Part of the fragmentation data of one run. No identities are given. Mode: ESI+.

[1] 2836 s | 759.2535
{184.034, 1000}
{208.159, 46}
{221.036, 45}
{281.070, 265}
{282.297, 113}
{429.190, 66}
{430.145, 232}
{503.108, 143}
{504.216, 332}
{580.192, 61}
{594.230, 94}
{654.381, 51}
{699.556, 109}
{741.786, 158}

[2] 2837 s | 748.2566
{184.013, 407}
{357.148, 349}
{373.220, 436}
{375.165, 271}
{429.196, 277}
{430.138, 368}
{431.083, 1000}
{432.159, 707}
{433.162, 738}
{447.174, 317}
{449.184, 485}
{670.350, 295}
{671.174, 847}
{685.112, 834}

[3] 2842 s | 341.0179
{81.115, 134}
{95.078, 210}
{97.069, 159}
{109.067, 128}
{111.119, 152}
{123.094, 127}
{265.294, 125}
{267.210, 317}
{281.293, 98}
{285.265, 384}
{296.118, 98}
{323.245, 219}
{324.969, 1000}
{326.030, 183}

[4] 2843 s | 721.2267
{184.019, 1000}
{185.014, 201}
{432.162, 46}
{672.162, 117}
{686.203, 76}
{702.628, 207}
{703.585, 94}

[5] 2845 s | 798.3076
{552.636, 43}
{553.557, 52}
{577.522, 86}
{578.554, 396}
{579.561, 650}
{580.570, 1000}
{581.536, 322}
{603.594, 103}
{613.697, 86}
{625.520, 119}
{626.624, 157}
{627.702, 70}
{779.735, 64}
{780.564, 106}

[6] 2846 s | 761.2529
{184.024, 1000}
{185.025, 81}
{576.649, 87}
{588.544, 52}
{589.536, 144}
{742.945, 96}
{743.672, 116}

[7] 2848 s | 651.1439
{157.165, 106}
{185.193, 156}
{211.056, 99}
{213.075, 78}
{221.082, 121}
{341.266, 1000}
{355.182, 96}
{367.333, 238}
{593.413, 115}
{594.372, 619}
{595.411, 561}
{605.647, 108}
{632.697, 179}
{633.534, 317}

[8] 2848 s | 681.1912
{162.951, 98}
{206.980, 66}
{237.040, 1000}
{311.067, 133}
{385.087, 106}
{459.123, 122}
{662.457, 203}
{663.460, 110}

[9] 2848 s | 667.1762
{123.976, 55}
{184.074, 113}
{195.039, 64}
{224.185, 69}
{311.295, 161}
{377.377, 54}
{381.815, 73}
{398.745, 59}
{468.916, 54}
{509.184, 163}
{510.188, 312}
{550.061, 58}
{566.257, 109}
{622.312, 1000}

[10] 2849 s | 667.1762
{604.585, 48}
{621.458, 116}
{622.351, 1000}
{648.657, 50}
{649.531, 117}

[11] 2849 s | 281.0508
{254.963, 19}
{265.020, 134}
{266.999, 27}
{281.051, 1000}

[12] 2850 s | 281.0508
{123.023, 72}
{137.066, 67}
{165.067, 65}
{169.142, 94}
{207.159, 76}
{221.256, 143}
{223.202, 67}
{225.252, 77}
{235.112, 118}
{238.900, 79}
{245.233, 140}
{253.141, 55}
{263.139, 1000}
{265.020, 44}

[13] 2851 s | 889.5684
{627.628, 171}
{628.562, 295}
{629.542, 1000}
{704.589, 60}
{871.585, 81}

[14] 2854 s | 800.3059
{100.112, 1000}
{184.073, 847}
{193.036, 109}
{200.803, 42}
{207.948, 52}
{250.851, 50}
{332.290, 45}
{538.330, 49}
{577.511, 47}
{650.493, 57}
{663.036, 53}
{695.016, 60}

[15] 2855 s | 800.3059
{184.023, 396}
{525.318, 200}
{582.360, 331}
{607.689, 270}
{615.657, 452}
{627.378, 291}
{628.639, 215}
{687.454, 190}
{702.888, 277}
{740.396, 191}
{743.502, 351}
{744.517, 356}
{781.710, 404}
{782.676, 1000}

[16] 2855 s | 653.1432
{199.174, 156}
{239.087, 162}
{331.143, 143}
{341.298, 687}
{342.269, 413}
{367.286, 1000}
{368.291, 230}
{369.300, 243}
{387.231, 731}
{414.963, 169}
{597.370, 184}
{607.615, 253}
{635.477, 367}
{637.226, 158}

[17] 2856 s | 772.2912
{184.073, 97}
{195.003, 1000}
{196.006, 134}
{197.007, 108}
{578.524, 73}
{579.527, 125}

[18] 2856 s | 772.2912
{183.987, 89}
{194.950, 1000}
{196.017, 109}
{197.043, 55}
{564.030, 145}
{577.549, 93}
{578.560, 633}
{579.565, 342}
{599.474, 155}
{600.599, 913}
{601.537, 669}
{602.640, 902}
{618.570, 87}
{755.702, 151}

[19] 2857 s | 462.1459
{149.045, 337}
{150.045, 114}
{181.863, 62}
{223.062, 76}
{253.948, 60}
{261.201, 62}
{325.985, 89}
{328.099, 55}
{341.019, 223}
{342.018, 712}
{359.029, 347}
{360.029, 1000}
{430.089, 240}

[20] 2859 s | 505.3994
{281.005, 433}
{281.993, 219}
{283.008, 510}
{343.031, 107}
{401.036, 103}
{417.080, 230}
{445.380, 155}
{447.265, 95}
{459.242, 93}
{460.305, 676}
{487.378, 1000}
{488.342, 289}
{489.075, 365}
{497.031, 293}

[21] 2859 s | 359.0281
{105.107, 165}
{149.006, 203}
{150.954, 162}
{204.194, 160}
{248.288, 175}
{258.065, 170}
{268.996, 197}
{270.991, 186}
{287.006, 554}
{288.008, 227}
{289.004, 1000}
{294.908, 175}
{324.981, 220}

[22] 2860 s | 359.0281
{158.015, 120}
{247.125, 129}
{270.015, 182}
{270.994, 414}
{275.035, 121}
{296.187, 185}
{299.222, 147}
{313.214, 334}
{314.168, 758}
{315.129, 104}
{316.921, 122}
{331.781, 102}
{341.205, 1000}
{342.236, 115}

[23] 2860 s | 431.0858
{341.028, 158}
{342.027, 208}
{342.983, 1000}
{343.668, 51}

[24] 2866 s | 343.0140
{231.157, 76}
{240.284, 94}
{243.102, 93}
{256.190, 63}
{283.213, 115}
{285.234, 41}
{297.262, 137}
{298.294, 141}
{299.152, 73}
{325.312, 355}
{326.016, 297}
{327.000, 1000}
{328.022, 587}

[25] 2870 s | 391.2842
{71.087, 112}
{113.112, 333}
{148.976, 1000}
{166.991, 205}
{261.042, 214}
{279.138, 996}
{373.414, 83}

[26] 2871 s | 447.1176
{149.023, 145}
{149.045, 230}
{151.041, 81}
{167.056, 40}
{225.044, 45}
{326.983, 51}
{341.014, 166}
{342.018, 121}
{343.015, 663}
{359.027, 175}
{360.028, 133}
{361.026, 1000}
{431.087, 113}

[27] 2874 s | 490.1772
{181.076, 80}
{391.213, 60}
{400.819, 163}
{401.964, 646}
{409.225, 190}
{427.160, 268}
{430.452, 98}
{432.412, 65}
{445.313, 1000}
{448.469, 68}
{455.393, 68}
{471.455, 296}
{472.446, 554}
{473.338, 159}

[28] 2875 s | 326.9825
{310.963, 9}
{311.961, 7}
{326.984, 1000}

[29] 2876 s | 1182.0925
{573.115, 186}
{601.119, 485}
{673.095, 168}
{701.088, 639}
{1165.002, 1000}

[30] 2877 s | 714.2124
{355.074, 564}
{371.087, 1000}
{506.151, 55}
{507.132, 199}
{531.518, 43}
{609.225, 80}
{655.411, 472}
{696.570, 139}

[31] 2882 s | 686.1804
{223.063, 192}
{225.043, 91}
{266.998, 53}
{281.051, 188}
{285.009, 296}
{299.061, 194}
{341.017, 44}
{355.069, 1000}
{359.026, 58}
{429.093, 43}

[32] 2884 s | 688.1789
{355.045, 352}
{356.068, 228}
{357.048, 495}
{371.087, 806}
{372.073, 491}
{373.038, 1000}
{373.880, 55}
{375.006, 51}
{547.530, 139}
{670.530, 40}
{671.172, 48}

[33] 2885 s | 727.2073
{184.040, 122}
{543.572, 151}
{544.556, 128}
{595.184, 49}
{629.655, 130}
{664.535, 66}
{667.461, 1000}
{668.475, 566}
{681.472, 108}
{682.504, 266}
{709.737, 99}

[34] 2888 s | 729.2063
{184.034, 1000}
{185.013, 111}
{431.208, 41}
{490.216, 72}
{564.100, 89}
{605.622, 44}
{669.453, 200}
{670.574, 106}
{684.284, 59}
{710.893, 78}
{711.705, 91}

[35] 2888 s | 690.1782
{184.045, 384}
{355.000, 149}
{356.074, 143}
{357.039, 450}
{358.039, 210}
{359.067, 208}
{371.079, 310}
{372.012, 270}
{373.063, 1000}
{374.070, 411}
{375.057, 532}
{671.617, 106}
{672.415, 53}
{673.131, 46}

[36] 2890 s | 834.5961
{183.949, 132}
{207.967, 78}
{236.995, 50}
{258.043, 68}
{355.072, 60}
{503.129, 48}
{577.531, 113}
{627.563, 110}
{649.534, 1000}
{733.528, 67}
{747.477, 245}
{752.609, 64}
{771.288, 70}
{816.696, 91}

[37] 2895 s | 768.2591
{183.984, 232}
{551.544, 1000}
{583.483, 41}
{627.596, 367}
{643.706, 99}
{644.560, 60}
{669.557, 65}
{670.524, 54}
{708.505, 187}
{709.469, 414}
{723.334, 42}
{749.722, 88}
{750.673, 209}

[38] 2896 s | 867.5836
{594.491, 134}
{603.745, 142}
{604.629, 453}
{607.488, 211}
{623.637, 251}
{624.624, 149}
{682.641, 1000}
{782.560, 396}
{804.294, 304}
{809.581, 148}
{822.663, 235}
{849.721, 465}
{850.497, 164}
{867.581, 617}

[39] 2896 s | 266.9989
{98.984, 7}
{116.968, 6}
{250.968, 75}
{266.999, 1000}

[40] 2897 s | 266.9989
{123.097, 65}
{133.096, 65}
{154.933, 65}
{169.179, 218}
{207.188, 84}
{209.125, 60}
{211.053, 203}
{221.085, 64}
{224.975, 63}
{231.156, 219}
{239.174, 125}
{248.212, 114}
{249.112, 1000}
{249.986, 65}

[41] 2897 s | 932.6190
{286.990, 1000}
{287.993, 143}
{305.000, 48}

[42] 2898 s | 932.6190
{286.904, 148}
{627.552, 1000}
{932.616, 108}

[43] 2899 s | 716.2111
{184.087, 101}
{281.025, 67}
{355.136, 484}
{356.133, 335}
{357.071, 477}
{371.207, 867}
{372.074, 407}
{373.150, 1000}
{374.033, 82}
{429.043, 94}
{445.163, 79}
{667.269, 153}
{681.392, 149}
{698.116, 69}

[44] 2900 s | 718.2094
{183.991, 907}
{355.121, 296}
{356.131, 192}
{357.114, 487}
{358.124, 205}
{359.168, 136}
{371.154, 274}
{372.127, 239}
{373.112, 1000}
{374.147, 380}
{375.092, 649}
{431.147, 298}
{669.209, 389}
{683.223, 443}

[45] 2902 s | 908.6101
{258.064, 98}
{282.959, 140}
{287.012, 58}
{429.128, 44}
{603.533, 1000}
{648.654, 56}
{649.580, 347}
{651.585, 200}
{807.635, 105}
{890.627, 79}

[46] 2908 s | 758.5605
{183.965, 1000}
{184.975, 247}
{185.961, 101}
{280.967, 122}
{429.133, 68}
{503.061, 156}

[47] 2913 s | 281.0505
{221.151, 1000}
{222.073, 43}
{235.162, 87}
{237.205, 44}
{245.184, 171}
{263.197, 693}
{264.062, 62}

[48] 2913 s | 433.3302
{98.984, 1000}
{149.023, 470}
{208.953, 122}
{210.950, 169}
{363.024, 58}

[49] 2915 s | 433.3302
{85.105, 277}
{127.044, 591}
{141.064, 634}
{148.947, 181}
{210.908, 52}
{275.066, 939}
{289.091, 1000}
{293.125, 287}
{307.157, 253}
{320.895, 494}
{322.902, 330}
{345.004, 133}
{415.403, 105}
{416.248, 74}

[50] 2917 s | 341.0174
{97.123, 384}
{111.078, 212}
{123.081, 206}
{137.026, 178}
{267.251, 631}
{281.282, 498}
{285.195, 632}
{295.266, 164}
{299.317, 255}
{322.353, 268}
{323.200, 1000}
{324.178, 257}
{324.923, 876}
{325.944, 470}

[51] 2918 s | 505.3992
{281.111, 255}
{283.092, 518}
{343.139, 219}
{401.102, 145}
{415.332, 105}
{417.143, 168}
{447.486, 165}
{460.364, 956}
{463.234, 142}
{486.506, 191}
{487.459, 1000}
{488.526, 305}
{489.231, 365}
{497.005, 171}

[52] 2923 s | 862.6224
{120.966, 222}
{144.909, 46}
{184.073, 559}
{206.845, 45}
{207.998, 1000}
{350.356, 50}
{356.825, 57}
{398.229, 50}
{417.822, 47}
{602.980, 48}
{655.562, 176}
{664.733, 52}
{677.547, 173}
{775.523, 130}

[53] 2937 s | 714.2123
{266.977, 45}
{355.072, 1000}
{355.877, 43}
{371.098, 941}
{373.075, 94}
{429.049, 69}
{573.551, 854}
{655.550, 67}
{669.083, 76}
{696.150, 45}

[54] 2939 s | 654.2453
{341.315, 120}
{355.080, 335}
{367.325, 147}
{369.400, 115}
{371.080, 1000}
{429.202, 61}
{445.087, 429}
{519.085, 100}
{591.546, 103}
{608.649, 91}
{609.553, 73}
{635.568, 68}
{636.493, 184}
{638.150, 62}

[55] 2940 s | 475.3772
{85.074, 209}
{113.064, 220}
{141.019, 528}
{148.946, 101}
{155.125, 350}
{169.027, 410}
{289.017, 1000}
{303.043, 646}
{307.115, 343}
{317.234, 592}
{321.163, 133}
{335.156, 227}
{419.192, 128}
{457.304, 150}

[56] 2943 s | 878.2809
{266.978, 88}
{281.050, 202}
{297.024, 52}
{341.007, 117}
{355.051, 1000}
{371.122, 306}
{429.096, 268}
{445.099, 252}
{503.117, 243}
{519.143, 94}
{577.034, 151}
{593.044, 41}
{815.102, 533}

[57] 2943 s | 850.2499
{281.003, 120}
{341.114, 53}
{355.064, 596}
{371.084, 202}
{429.099, 165}
{445.117, 185}
{503.069, 187}
{519.164, 55}
{577.021, 145}
{813.588, 48}
{815.110, 1000}

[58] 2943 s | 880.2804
{281.002, 175}
{355.081, 1000}
{356.069, 453}
{357.030, 617}
{371.004, 258}
{373.077, 180}
{429.126, 167}
{430.126, 141}
{431.071, 281}
{445.157, 258}
{447.215, 414}
{505.087, 263}
{521.100, 172}
{817.027, 942}

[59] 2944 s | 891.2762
{530.440, 444}
{603.730, 463}
{606.215, 623}
{628.845, 845}
{717.547, 560}
{725.530, 564}
{745.558, 883}
{778.510, 567}
{793.716, 756}
{804.615, 519}
{854.612, 460}
{859.531, 441}
{872.996, 1000}
{873.698, 692}

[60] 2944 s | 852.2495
{281.121, 66}
{355.076, 278}
{356.093, 133}
{357.055, 234}
{371.108, 77}
{373.161, 61}
{429.159, 56}
{431.090, 89}
{445.120, 63}
{447.145, 94}
{505.125, 82}
{579.093, 99}
{816.171, 118}
{817.222, 1000}

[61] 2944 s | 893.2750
{501.289, 343}
{537.464, 422}
{541.122, 282}
{601.723, 492}
{605.639, 990}
{609.545, 283}
{637.175, 792}
{719.600, 313}
{728.141, 613}
{789.759, 324}
{790.627, 357}
{799.771, 402}
{870.139, 421}
{875.837, 1000}

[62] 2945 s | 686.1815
{184.073, 45}
{223.063, 556}
{225.043, 186}
{281.051, 403}
{285.010, 217}
{297.082, 63}
{299.062, 518}
{341.018, 92}
{355.070, 1000}
{359.029, 119}
{429.088, 159}

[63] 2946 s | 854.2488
{283.022, 56}
{355.080, 158}
{356.082, 142}
{357.044, 259}
{358.041, 106}
{373.183, 92}
{431.155, 62}
{446.280, 63}
{447.175, 76}
{505.249, 97}
{506.196, 57}
{581.192, 60}
{818.451, 241}
{819.249, 1000}

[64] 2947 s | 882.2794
{283.070, 185}
{355.146, 490}
{356.123, 507}
{357.173, 845}
{358.142, 340}
{359.034, 302}
{373.115, 231}
{447.197, 298}
{448.126, 215}
{505.183, 223}
{506.139, 175}
{507.172, 240}
{818.405, 280}
{819.234, 1000}

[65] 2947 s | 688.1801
{223.063, 841}
{224.064, 208}
{225.044, 367}
{281.051, 508}
{282.051, 209}
{283.048, 322}
{285.009, 312}
{287.007, 200}
{299.062, 578}
{300.062, 226}
{301.059, 391}
{355.069, 637}
{356.070, 491}
{357.067, 1000}

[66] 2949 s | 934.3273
{287.015, 227}
{545.354, 82}
{546.552, 98}
{566.251, 88}
{569.583, 94}
{628.557, 102}
{629.643, 1000}
{670.109, 70}
{674.653, 180}
{700.833, 81}
{739.641, 109}
{847.957, 104}
{916.610, 366}
{917.734, 113}

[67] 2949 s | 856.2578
{184.021, 671}
{359.029, 266}
{769.490, 735}
{820.660, 402}
{821.319, 1000}

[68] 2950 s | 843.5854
{167.163, 48}
{184.073, 1000}
{185.077, 195}
{186.077, 123}
{198.977, 63}
{221.069, 208}
{240.996, 51}
{305.981, 164}
{328.954, 49}
{420.944, 52}
{508.263, 48}
{594.992, 51}
{634.966, 50}
{731.196, 65}

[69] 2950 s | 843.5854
{183.968, 225}
{583.527, 233}
{599.425, 236}
{643.592, 114}
{644.703, 109}
{651.582, 100}
{657.591, 147}
{658.569, 511}
{757.698, 96}
{766.518, 137}
{783.496, 204}
{784.419, 221}
{807.715, 221}
{825.516, 1000}

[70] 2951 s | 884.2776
{258.009, 277}
{283.065, 181}
{356.086, 271}
{357.084, 581}
{358.098, 582}
{359.045, 562}
{431.190, 183}
{449.208, 181}
{507.185, 194}
{581.149, 149}
{627.660, 604}
{783.589, 364}
{820.550, 207}
{821.298, 1000}

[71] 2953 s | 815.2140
{184.003, 654}
{206.992, 328}
{355.068, 416}
{503.101, 139}
{544.387, 182}
{608.527, 146}
{629.626, 729}
{630.563, 1000}
{673.589, 454}
{674.644, 586}
{755.712, 133}
{757.623, 160}
{796.661, 293}
{797.691, 274}

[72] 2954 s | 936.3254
{282.943, 687}
{467.789, 195}
{552.429, 262}
{576.320, 192}
{580.500, 188}
{629.513, 208}
{676.623, 1000}
{762.526, 208}
{769.528, 186}
{783.312, 195}
{819.295, 206}
{860.538, 346}
{876.762, 501}
{918.835, 691}

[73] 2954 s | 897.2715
{184.032, 316}
{281.122, 331}
{372.135, 446}
{652.921, 496}
{653.704, 895}
{711.633, 227}
{816.298, 266}
{826.015, 227}
{837.916, 221}
{862.222, 394}
{865.750, 286}
{878.887, 330}
{879.654, 1000}
{880.360, 324}

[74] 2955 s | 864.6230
{184.080, 570}
{237.943, 534}
{355.148, 463}
{560.390, 230}
{580.231, 392}
{665.488, 941}
{679.567, 691}
{763.505, 990}
{779.678, 297}
{805.645, 414}
{806.568, 787}
{832.584, 230}
{846.668, 1000}
{847.652, 285}

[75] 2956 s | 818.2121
{183.978, 1000}
{400.376, 89}
{418.446, 73}
{632.670, 83}
{633.583, 450}
{717.579, 161}
{757.456, 93}
{758.635, 164}
{759.491, 204}
{781.480, 66}
{782.679, 79}
{799.653, 311}
{800.665, 566}
{801.572, 82}

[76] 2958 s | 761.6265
{183.957, 1000}
{185.069, 155}
{283.083, 60}
{430.133, 53}
{506.094, 138}
{571.370, 49}
{576.470, 83}
{620.542, 238}
{702.552, 105}
{703.542, 103}
{718.494, 172}
{719.641, 50}
{743.685, 241}
{744.701, 50}

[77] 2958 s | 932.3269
{283.185, 131}
{286.956, 828}
{348.206, 169}
{360.024, 110}
{402.477, 115}
{611.543, 123}
{627.524, 411}
{808.543, 134}
{849.785, 190}
{858.720, 141}
{869.589, 111}
{870.340, 131}
{874.381, 199}
{914.512, 1000}

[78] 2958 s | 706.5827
{184.073, 1000}
{185.077, 238}
{186.077, 166}

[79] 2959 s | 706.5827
{184.026, 1000}
{185.004, 388}
{185.999, 336}
{688.566, 194}

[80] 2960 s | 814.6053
{184.152, 76}
{207.113, 68}
{544.378, 40}
{627.692, 61}
{628.671, 96}
{629.619, 1000}
{673.627, 247}
{755.370, 51}
{756.653, 497}
{796.731, 72}

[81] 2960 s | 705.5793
{184.073, 1000}
{185.077, 263}
{186.077, 109}

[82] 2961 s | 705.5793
{184.014, 1000}
{185.007, 323}
{186.021, 121}
{687.618, 143}

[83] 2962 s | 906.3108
{341.067, 322}
{355.065, 450}
{428.967, 320}
{431.136, 411}
{603.708, 695}
{629.006, 303}
{647.668, 349}
{725.687, 654}
{726.615, 559}
{832.677, 434}
{849.878, 445}
{872.795, 387}
{889.691, 414}
{890.734, 1000}

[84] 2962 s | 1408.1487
{703.634, 582}
{704.640, 1000}
{705.620, 561}
{718.657, 41}
{886.687, 287}
{887.744, 703}
{888.691, 439}

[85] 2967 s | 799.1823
{184.073, 1000}
{185.077, 53}
{195.002, 161}
{339.289, 67}
{341.304, 53}
{461.264, 340}
{616.528, 57}

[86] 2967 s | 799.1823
{184.034, 291}
{459.388, 110}
{461.263, 1000}
{614.571, 96}
{626.642, 84}
{627.688, 88}
{657.709, 86}
{739.419, 255}
{740.679, 338}
{762.627, 81}
{763.576, 86}
{780.691, 431}
{781.663, 805}
{782.651, 88}

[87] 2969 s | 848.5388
{221.928, 1000}
{603.616, 152}
{604.591, 764}
{627.528, 172}
{649.536, 701}
{747.489, 724}
{830.461, 140}

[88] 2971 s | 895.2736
{223.143, 440}
{270.201, 227}
{295.042, 240}
{445.072, 600}
{446.225, 252}
{602.629, 212}
{613.520, 245}
{651.734, 1000}
{768.959, 266}
{816.671, 225}
{834.750, 236}
{863.274, 306}
{876.756, 699}
{877.865, 327}

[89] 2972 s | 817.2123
{183.982, 400}
{355.060, 132}
{400.312, 115}
{414.396, 122}
{416.303, 213}
{518.349, 183}
{631.608, 356}
{632.700, 347}
{731.560, 116}
{756.603, 210}
{757.510, 354}
{781.611, 199}
{798.701, 987}
{799.679, 1000}

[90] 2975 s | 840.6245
{183.994, 242}
{654.616, 54}
{655.596, 1000}
{781.621, 50}
{782.593, 595}
{822.640, 78}

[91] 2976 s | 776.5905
{184.050, 433}
{392.402, 58}
{489.159, 68}
{503.235, 99}
{591.566, 134}
{635.546, 1000}
{717.708, 136}
{718.620, 323}
{727.194, 84}
{740.564, 87}
{741.202, 331}
{742.369, 92}
{758.651, 372}
{759.621, 70}

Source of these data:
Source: Mus musculus
MS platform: LTQ Orbitrap Velos Pro
Method: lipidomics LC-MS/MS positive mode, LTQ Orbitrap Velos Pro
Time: 2 days
Material: lung
Data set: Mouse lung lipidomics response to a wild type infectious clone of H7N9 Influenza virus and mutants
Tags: omics, lipidomics, H7N9
MassIVE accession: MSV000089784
